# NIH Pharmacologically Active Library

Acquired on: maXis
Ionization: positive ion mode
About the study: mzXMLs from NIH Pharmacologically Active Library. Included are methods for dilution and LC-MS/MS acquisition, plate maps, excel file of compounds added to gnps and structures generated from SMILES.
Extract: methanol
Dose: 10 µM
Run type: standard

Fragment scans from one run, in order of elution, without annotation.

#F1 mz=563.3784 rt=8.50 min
mz <- c(93.0542, 131.0849, 147.1135, 155.0714, 185.1227, 187.1294, 205.1970, 225.1143, 226.0919, 226.9666, 243.0533, 282.2689, 291.8845, 337.0966, 358.2954, 362.0804, 379.2465, 393.1616, 398.0520, 417.4467, 449.2289, 450.2290, 481.2460, 482.3600, 488.3278, 503.4100, 505.2869, 547.8457, 559.3565, 560.3630, 561.1326, 561.3557, 561.3962, 561.5287, 561.8636, 563.3728)
intensity <- c(87, 109, 134, 87, 96, 120, 142, 115, 126, 117, 98, 107, 90, 188, 107, 142, 101, 107, 134, 117, 235, 93, 104, 107, 101, 107, 90, 137, 109, 191, 101, 301, 320, 93, 115, 1000)

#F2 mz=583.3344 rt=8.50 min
mz <- c(158.9671, 174.0915, 181.1633, 200.1224, 200.1506, 210.1793, 216.0251, 244.9623, 255.1435, 255.2294, 256.2224, 269.2292, 295.0965, 311.1323, 315.1934, 340.3442, 341.0680, 347.1637, 366.1823, 380.0259, 410.1348, 479.4095, 486.3944, 498.2697, 500.3823, 501.3846, 524.3989, 542.3577, 576.2449, 580.3499, 580.3829, 581.2438, 581.2797, 581.3691, 581.4880, 583.3300)
intensity <- c(217, 193, 184, 159, 169, 145, 198, 285, 174, 188, 179, 155, 242, 193, 203, 159, 213, 169, 227, 159, 188, 179, 198, 198, 198, 184, 155, 164, 164, 217, 275, 232, 285, 362, 188, 1000)

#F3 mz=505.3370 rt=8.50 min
mz <- c(122.0709, 129.9842, 141.0007, 150.1223, 155.0541, 162.1372, 184.8865, 185.8806, 205.1143, 207.1318, 261.2391, 278.1822, 283.0399, 287.1568, 304.7928, 306.2122, 313.1507, 324.2685, 347.0080, 362.2243, 364.4400, 373.0509, 420.2860, 421.2332, 430.2021, 439.3655, 445.3350, 463.2749, 464.2908, 467.3268, 467.3838, 488.4202, 502.5395, 503.3344, 503.4814, 505.3311)
intensity <- c(166, 143, 195, 117, 169, 175, 250, 130, 153, 159, 149, 78, 123, 156, 146, 104, 94, 127, 117, 94, 117, 88, 91, 120, 117, 123, 130, 149, 91, 117, 88, 123, 149, 146, 110, 1000)

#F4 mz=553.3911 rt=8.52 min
mz <- c(117.9567, 142.9384, 155.1757, 174.1311, 175.0332, 179.1358, 186.0828, 189.0814, 207.1721, 208.7795, 225.0488, 226.9489, 230.1182, 257.0964, 265.1465, 271.1596, 280.0046, 297.0421, 298.3415, 309.0472, 313.1652, 328.2919, 357.6632, 359.0158, 384.1620, 400.4306, 411.2969, 447.3791, 465.2396, 525.8499, 550.3135, 550.6274, 551.3438, 551.4160, 551.6269, 553.3928)
intensity <- c(76, 85, 72, 80, 83, 83, 78, 70, 82, 101, 104, 87, 93, 78, 83, 82, 74, 72, 159, 76, 70, 80, 70, 97, 82, 74, 72, 78, 118, 101, 83, 199, 169, 106, 177, 1000)

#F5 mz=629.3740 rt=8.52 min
mz <- c(158.9622, 177.1196, 208.0898, 215.0668, 242.1205, 281.0881, 289.1099, 307.1118, 328.0972, 331.8791, 340.1280, 346.9935, 358.2808, 430.2868, 457.3653, 465.1837, 466.3006, 475.2702, 495.3201, 505.6951, 563.3967, 568.3748, 571.4824, 576.2982, 580.6927, 593.3464, 603.4541, 609.3798, 621.3578, 626.3354, 626.3982, 626.9268, 627.4171, 627.5615, 627.8593, 629.3704)
intensity <- c(100, 109, 80, 75, 71, 77, 94, 71, 92, 80, 69, 67, 67, 84, 90, 65, 92, 69, 71, 73, 94, 79, 69, 71, 90, 117, 67, 73, 75, 73, 100, 98, 121, 79, 88, 1000)

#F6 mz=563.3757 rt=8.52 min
mz <- c(69.0584, 141.8363, 156.0746, 158.9649, 175.0858, 175.9560, 192.1315, 226.9489, 228.2430, 262.9504, 277.0019, 293.8775, 307.0944, 310.2871, 319.1780, 327.0093, 329.2302, 330.1952, 338.1121, 339.0973, 359.0346, 419.2382, 435.3492, 441.0113, 443.3258, 451.2255, 484.5268, 505.2744, 520.3508, 520.5778, 544.0793, 560.4080, 561.2228, 561.2558, 561.3925, 563.3710)
intensity <- c(100, 153, 135, 185, 146, 153, 174, 125, 100, 110, 132, 121, 164, 132, 107, 160, 135, 167, 153, 117, 121, 125, 149, 114, 135, 164, 132, 128, 132, 160, 117, 135, 114, 157, 893, 1000)

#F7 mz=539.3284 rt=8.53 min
mz <- c(107.9679, 123.0980, 147.0630, 158.9703, 160.8774, 167.0527, 171.0743, 184.8847, 193.8625, 226.0603, 227.0328, 227.1288, 235.0503, 239.0888, 240.0962, 268.0876, 284.2839, 299.0660, 308.1102, 310.0943, 310.1293, 310.2976, 385.1667, 385.3528, 399.6543, 438.7946, 441.2130, 443.2294, 495.3511, 497.2785, 498.2811, 499.2865, 537.2733, 537.3290, 537.3916, 539.3245)
intensity <- c(43, 54, 42, 44, 51, 45, 45, 44, 41, 44, 43, 43, 43, 42, 56, 49, 45, 43, 49, 47, 45, 46, 51, 47, 41, 52, 250, 48, 42, 1000, 295, 56, 44, 63, 84, 151)

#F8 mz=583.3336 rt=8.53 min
mz <- c(50.0249, 132.0896, 152.0208, 158.9706, 164.1151, 219.1786, 235.0527, 237.1507, 243.9402, 249.1578, 306.9026, 320.8729, 361.9028, 375.8629, 379.2701, 441.2195, 441.2496, 442.2244, 477.1857, 497.2771, 497.3510, 498.2847, 499.3104, 500.2805, 509.2911, 525.3022, 532.8333, 540.3370, 541.3411, 541.4547, 568.3369, 572.0249, 581.0526, 581.0909, 581.3671, 583.3281)
intensity <- c(205, 242, 221, 263, 232, 195, 211, 168, 205, 184, 184, 174, 174, 168, 189, 211, 232, 384, 195, 1000, 205, 974, 168, 179, 237, 258, 221, 411, 268, 184, 226, 174, 295, 174, 589, 211)

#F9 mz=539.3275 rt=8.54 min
mz <- c(116.0683, 151.0406, 184.0734, 195.1308, 229.1547, 230.8935, 236.0513, 252.8658, 272.1403, 282.2825, 284.0386, 298.0339, 309.1425, 342.3188, 378.4096, 385.1566, 392.2556, 432.0286, 440.8812, 441.2143, 442.2185, 442.2739, 443.2178, 443.2623, 459.2416, 484.7803, 495.3283, 497.1284, 497.2768, 497.3681, 498.2800, 499.2784, 515.2863, 537.2541, 537.3573, 539.3235)
intensity <- c(41, 42, 43, 45, 42, 36, 36, 41, 40, 41, 40, 39, 37, 35, 39, 36, 40, 36, 51, 331, 102, 44, 51, 40, 52, 36, 37, 47, 1000, 48, 425, 40, 39, 36, 59, 99)

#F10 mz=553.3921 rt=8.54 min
mz <- c(78.9830, 129.9797, 137.1000, 169.1091, 174.1335, 184.8844, 200.1561, 208.1154, 212.2069, 213.1386, 217.1586, 223.0643, 234.8663, 264.8642, 272.8138, 280.0204, 297.0533, 302.1438, 311.2972, 316.2649, 333.1816, 357.1773, 371.2078, 376.9436, 378.7155, 385.2273, 386.2118, 398.3299, 423.1429, 451.6532, 474.5669, 485.0915, 545.1422, 550.6226, 551.3655, 553.3875)
intensity <- c(323, 245, 264, 323, 316, 213, 258, 219, 252, 290, 252, 316, 381, 252, 284, 284, 252, 458, 252, 245, 264, 226, 239, 245, 348, 361, 271, 277, 239, 355, 264, 258, 277, 452, 406, 1000)

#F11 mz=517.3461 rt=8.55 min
mz <- c(44.9290, 117.9976, 123.1155, 158.9595, 175.0170, 175.0408, 175.9505, 184.8790, 185.8844, 202.1689, 237.9020, 250.8254, 251.0444, 252.0468, 261.1779, 269.0919, 279.7312, 291.1198, 305.2064, 307.1053, 308.0992, 314.1658, 314.2364, 320.8225, 333.1780, 362.9747, 363.1717, 364.1704, 381.1674, 417.2067, 419.2306, 429.3148, 475.2695, 477.2958, 477.3224, 515.3618)
intensity <- c(127, 135, 138, 124, 149, 124, 101, 121, 118, 107, 135, 110, 1000, 141, 141, 124, 104, 110, 107, 516, 318, 141, 169, 118, 99, 132, 766, 346, 124, 127, 101, 101, 110, 194, 104, 315)

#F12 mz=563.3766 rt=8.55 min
mz <- c(114.0827, 119.0876, 123.1088, 147.0387, 148.0420, 152.1826, 158.9607, 184.8887, 185.1227, 186.9742, 226.9455, 251.0583, 252.9450, 256.7164, 272.1140, 281.3013, 293.0690, 294.3105, 296.1642, 307.1007, 310.3042, 312.1687, 318.0585, 359.2190, 369.2278, 419.2403, 430.2969, 430.3960, 437.2403, 521.1676, 525.0370, 541.5327, 560.3780, 561.3626, 561.4035, 563.3739)
intensity <- c(105, 118, 123, 113, 115, 99, 97, 97, 102, 99, 99, 110, 97, 105, 110, 149, 126, 92, 102, 183, 89, 118, 128, 113, 86, 136, 86, 86, 110, 102, 94, 102, 105, 102, 293, 1000)

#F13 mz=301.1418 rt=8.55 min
mz <- c(44.9864, 91.0503, 94.0591, 143.0786, 166.0815, 166.9033, 171.1053, 172.0804, 181.9705, 184.1126, 184.8871, 185.1146, 186.1233, 186.2238, 187.1293, 190.9221, 196.1051, 198.1298, 210.1271, 210.2168, 212.2355, 217.0853, 220.8138, 238.1476, 240.2347, 244.1779, 254.1906, 255.1900, 258.1790, 270.1149, 284.1259, 285.1332, 298.2538, 299.2068)
intensity <- c(509, 255, 455, 518, 327, 218, 382, 264, 255, 736, 227, 345, 273, 155, 345, 446, 354, 318, 427, 345, 1000, 455, 409, 418, 282, 300, 109, 446, 318, 318, 318, 327, 300, 655)

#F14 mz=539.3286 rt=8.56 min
mz <- c(159.9347, 167.0448, 178.0849, 205.1058, 235.0491, 253.0590, 253.8766, 267.0878, 273.7977, 282.0530, 282.2803, 296.1505, 300.1026, 340.1753, 341.1635, 343.3987, 344.9791, 365.2764, 420.9595, 441.2108, 442.2188, 443.2100, 444.2393, 444.9444, 470.3705, 482.2420, 482.4693, 494.3057, 497.2746, 498.2759, 499.2866, 518.4314, 536.3514, 537.2570, 537.3299, 537.3925)
intensity <- c(85, 87, 101, 117, 99, 83, 92, 78, 81, 96, 99, 90, 87, 83, 87, 87, 83, 184, 94, 424, 164, 92, 94, 81, 81, 83, 105, 81, 1000, 630, 218, 90, 85, 83, 188, 110)

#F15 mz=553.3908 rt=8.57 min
mz <- c(128.9515, 129.9922, 135.1216, 137.1093, 158.9595, 163.1449, 171.0611, 180.9945, 185.1227, 214.9849, 216.0777, 221.9629, 235.0769, 236.9298, 261.1587, 265.1462, 280.1742, 283.1706, 285.1938, 291.1369, 297.0452, 298.3516, 309.0609, 313.1754, 329.2515, 345.1566, 376.1866, 402.3682, 425.2008, 480.4821, 496.2414, 531.5103, 550.6364, 551.3672, 551.4736, 553.3859)
intensity <- c(175, 212, 249, 217, 226, 203, 217, 189, 184, 198, 161, 226, 203, 171, 194, 217, 235, 161, 184, 166, 184, 244, 212, 171, 313, 226, 161, 180, 364, 194, 175, 253, 465, 1000, 263, 797)

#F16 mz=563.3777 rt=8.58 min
mz <- c(119.0811, 143.9776, 158.9624, 175.1515, 184.8926, 185.8926, 226.9487, 236.7399, 243.2023, 265.1235, 267.2895, 273.1756, 292.0545, 299.2963, 310.2884, 328.3420, 337.0914, 346.0520, 357.1508, 371.2961, 391.6961, 435.4983, 507.2712, 521.3041, 521.3450, 539.3582, 547.3380, 559.3423, 560.3727, 560.5764, 560.8638, 561.3252, 561.3812, 561.4738, 563.3735)
intensity <- c(116, 216, 106, 120, 140, 96, 236, 106, 110, 96, 206, 116, 169, 126, 123, 110, 96, 140, 113, 150, 126, 120, 146, 136, 113, 113, 106, 106, 252, 93, 110, 146, 392, 140, 1000)

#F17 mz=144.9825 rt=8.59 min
mz <- c(63.9481, 79.9198, 85.0108, 103.9606, 105.9499, 121.9672, 123.9563, 131.0736, 131.9630, 133.9628, 143.0692)
intensity <- c(357, 294, 238, 325, 397, 738, 325, 119, 1000, 365, 421)

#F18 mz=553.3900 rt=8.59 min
mz <- c(107.9597, 133.1003, 134.9992, 137.1304, 149.0270, 193.0624, 223.0617, 226.9548, 247.2482, 267.1853, 272.1340, 283.2646, 309.0332, 311.1783, 311.2941, 317.1473, 360.1858, 376.2025, 385.1965, 386.3615, 447.3622, 485.3727, 485.4165, 511.3878, 530.2084, 547.6693, 550.6337, 551.3630, 551.5702, 551.6355, 553.3832)
intensity <- c(228, 302, 302, 278, 241, 253, 216, 228, 235, 284, 179, 259, 247, 198, 173, 173, 271, 296, 247, 204, 185, 228, 253, 173, 259, 167, 278, 1000, 191, 253, 914)

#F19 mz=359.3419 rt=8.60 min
mz <- c(69.8879, 87.8660, 110.0543, 123.1090, 143.9968, 145.0592, 171.1160, 174.0917, 180.9920, 184.8902, 194.9587, 198.1229, 207.0947, 211.0865, 223.1241, 230.1534, 231.1600, 253.2778, 261.2619, 269.1674, 269.2556, 277.2338, 281.3117, 289.1742, 313.1968, 325.1045, 340.2197, 343.2774, 357.1514)
intensity <- c(508, 393, 640, 803, 623, 426, 738, 525, 672, 492, 836, 426, 623, 590, 131, 574, 1000, 246, 541, 492, 410, 279, 557, 475, 771, 164, 607, 623, 459)

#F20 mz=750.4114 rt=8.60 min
mz <- c(147.0147, 219.1756, 243.9435, 299.1968, 315.9185, 316.0600, 334.0764, 336.0292, 366.7999, 391.0862, 399.7458, 416.4271, 438.2569, 442.2954, 443.0995, 490.2038, 505.3281, 553.0109, 553.3947, 571.2397, 631.4311, 632.4185, 678.3387, 693.3453, 694.3444, 696.3244, 698.6223, 706.0116, 709.3835, 710.3811, 710.8329, 711.3818, 712.3754, 712.4497, 713.3909, 735.3287)
intensity <- c(116, 109, 97, 116, 106, 109, 99, 101, 97, 109, 97, 101, 114, 157, 133, 106, 176, 126, 118, 118, 147, 99, 106, 227, 205, 123, 106, 109, 1000, 396, 101, 599, 150, 118, 99, 99)

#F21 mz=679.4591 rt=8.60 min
mz <- c(166.0920, 180.1869, 190.9938, 205.9449, 214.1105, 269.0172, 275.8503, 284.8177, 295.1310, 320.8586, 322.3220, 325.0722, 336.0876, 340.3409, 360.9871, 399.1372, 402.2448, 407.2863, 407.7604, 414.3177, 495.2802, 518.3323, 537.3821, 551.3281, 561.2369, 574.9085, 585.4267, 597.3432, 628.7423, 634.6402, 634.7656, 676.4581, 677.4144, 677.4692, 677.8049, 679.4551)
intensity <- c(155, 108, 114, 96, 117, 111, 99, 99, 146, 96, 157, 105, 105, 99, 146, 108, 108, 117, 125, 99, 99, 140, 114, 111, 108, 128, 149, 111, 149, 157, 108, 289, 99, 335, 114, 1000)

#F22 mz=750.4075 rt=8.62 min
mz <- c(96.0716, 117.0933, 191.0158, 215.1427, 304.9738, 339.1412, 351.9122, 353.0706, 387.2108, 391.4405, 443.0784, 459.2699, 499.9020, 499.9999, 523.2240, 537.3912, 583.8865, 631.4354, 654.3204, 655.3033, 693.3504, 694.3558, 695.3558, 696.3354, 700.3488, 709.3776, 709.4509, 710.3798, 711.3755, 712.3860, 713.3829, 713.4407, 733.7534, 747.0219, 747.1580, 748.5150)
intensity <- c(94, 79, 96, 83, 79, 110, 83, 81, 85, 83, 87, 88, 90, 87, 85, 94, 79, 92, 90, 155, 354, 147, 133, 88, 90, 1000, 120, 530, 623, 377, 112, 88, 107, 87, 94, 83)

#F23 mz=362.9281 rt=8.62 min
mz <- c(90.9733, 96.9104, 102.0858, 149.0270, 156.1342, 175.1174, 224.0735, 225.1413, 226.9473, 227.8702, 244.1035, 245.1993, 247.8306, 249.0918, 250.1201, 260.1341, 266.1845, 270.1871, 271.1433, 284.2961, 294.1573, 301.1554, 304.1610, 314.0004, 330.1517, 331.1687, 333.1965, 360.2764, 360.3369, 361.1818, 361.2234)
intensity <- c(171, 167, 164, 100, 145, 152, 74, 138, 130, 41, 141, 126, 193, 41, 138, 167, 134, 152, 130, 1000, 48, 167, 82, 145, 67, 141, 149, 175, 100, 316, 134)

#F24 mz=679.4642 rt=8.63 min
mz <- c(90.0114, 102.0898, 108.1065, 110.1065, 115.0756, 135.0038, 157.0982, 200.8573, 239.9111, 242.9325, 270.9729, 275.0872, 325.2839, 399.1968, 413.2690, 416.1427, 442.3204, 445.2765, 505.3325, 511.2509, 512.2712, 538.4299, 543.5175, 563.3417, 567.3359, 573.3965, 606.7244, 609.4632, 632.4058, 633.3771, 642.8950, 661.5136, 676.4611, 676.7635, 677.4302, 679.4577)
intensity <- c(169, 172, 137, 180, 162, 169, 176, 187, 130, 172, 180, 137, 123, 123, 130, 120, 127, 151, 144, 127, 123, 148, 137, 130, 134, 123, 137, 169, 130, 130, 190, 123, 162, 183, 401, 1000)

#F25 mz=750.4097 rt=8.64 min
mz <- c(131.0688, 158.9672, 189.1522, 209.1244, 216.9210, 243.9414, 270.0820, 274.0874, 281.9492, 288.7947, 363.9155, 413.2440, 431.1058, 441.2874, 471.1595, 519.3333, 521.2230, 556.2207, 608.0627, 614.3611, 616.5535, 631.4191, 650.8416, 670.3109, 677.4203, 693.3450, 694.3547, 695.3446, 709.3789, 710.3804, 710.4673, 711.3784, 712.3798, 712.4432, 746.5312, 747.1241)
intensity <- c(79, 70, 76, 107, 79, 69, 82, 67, 69, 70, 82, 78, 69, 105, 119, 67, 62, 67, 81, 75, 93, 84, 64, 87, 79, 270, 181, 131, 1000, 558, 67, 483, 323, 73, 67, 72)

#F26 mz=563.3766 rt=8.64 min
mz <- c(122.8770, 129.9864, 136.1136, 147.1182, 154.8756, 158.9618, 184.8805, 186.8925, 203.0698, 213.0136, 216.9240, 226.9484, 253.1633, 254.2158, 282.2969, 310.3018, 311.3181, 326.2389, 357.1862, 360.3136, 364.1434, 366.2239, 407.5025, 423.8390, 461.2419, 461.8833, 482.7488, 503.2979, 506.3837, 513.0657, 530.4459, 558.3727, 560.3672, 561.3613, 561.3946, 563.3752)
intensity <- c(87, 109, 128, 102, 104, 78, 95, 87, 121, 111, 85, 71, 90, 144, 99, 85, 83, 92, 71, 87, 113, 104, 87, 78, 85, 80, 97, 80, 113, 95, 78, 90, 132, 305, 225, 1000)

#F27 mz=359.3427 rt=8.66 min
mz <- c(90.9239, 91.0549, 95.0890, 101.0547, 106.0639, 107.0681, 129.9889, 132.0735, 174.1205, 176.0616, 182.0888, 183.0947, 185.1120, 197.1127, 198.2321, 202.1238, 206.1191, 210.1275, 216.1013, 224.1046, 226.1668, 239.1164, 252.2729, 252.3094, 254.2892, 256.1748, 259.1813, 295.2130, 301.0621, 304.1193, 317.1791, 323.1657, 328.2701, 342.2684, 343.2994, 357.2641)
intensity <- c(244, 1000, 312, 226, 339, 199, 177, 199, 190, 181, 181, 181, 199, 190, 222, 186, 199, 240, 177, 290, 208, 190, 195, 181, 299, 204, 204, 177, 186, 186, 213, 208, 177, 208, 226, 186)

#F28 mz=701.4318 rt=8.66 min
mz <- c(74.9498, 123.0891, 146.1592, 147.1112, 184.8900, 218.1102, 229.1098, 237.1322, 252.8693, 263.0310, 299.9925, 304.2581, 305.9930, 323.0405, 399.1331, 413.3053, 425.1519, 433.3787, 468.9000, 473.9561, 511.5707, 559.4698, 583.3912, 610.3725, 621.3874, 635.4174, 664.9838, 682.5699, 683.9799, 697.4929, 697.9436, 697.9804, 698.3275, 699.3746, 699.4852, 701.4282)
intensity <- c(174, 116, 107, 130, 110, 96, 156, 133, 93, 113, 171, 119, 87, 99, 104, 128, 93, 101, 90, 142, 99, 113, 99, 104, 93, 113, 119, 96, 119, 96, 125, 93, 142, 145, 96, 1000)

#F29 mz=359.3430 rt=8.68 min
mz <- c(55.9273, 75.0721, 91.0539, 92.0539, 106.0655, 107.0639, 123.1133, 131.0871, 174.0901, 176.0456, 182.8630, 184.8899, 196.1051, 202.1237, 203.0983, 232.1655, 252.9134, 254.2788, 255.1403, 256.1491, 268.2992, 277.7010, 281.2907, 281.3315, 315.2782, 328.1942, 328.2771, 342.2761, 343.2829, 347.1748, 357.2000)
intensity <- c(108, 139, 1000, 285, 390, 103, 105, 108, 130, 128, 119, 103, 110, 114, 85, 85, 83, 191, 112, 94, 103, 105, 150, 114, 119, 99, 92, 170, 101, 92, 105)

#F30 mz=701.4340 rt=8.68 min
mz <- c(74.8825, 109.1041, 134.9990, 174.1519, 226.9417, 227.9542, 233.1794, 246.7912, 275.8831, 304.9701, 362.9255, 363.0847, 370.3188, 431.2678, 442.3285, 462.2773, 464.3036, 467.3063, 482.2158, 491.3100, 497.5902, 555.3296, 575.2563, 576.3692, 586.2017, 598.4327, 618.6463, 662.3939, 663.3778, 697.0758, 698.4164, 699.4122, 699.4845, 699.8005, 699.9216, 701.4335)
intensity <- c(92, 125, 72, 72, 92, 116, 81, 77, 81, 72, 79, 96, 72, 90, 94, 110, 123, 94, 79, 75, 88, 94, 83, 81, 75, 94, 132, 79, 92, 83, 75, 75, 86, 96, 79, 1000)
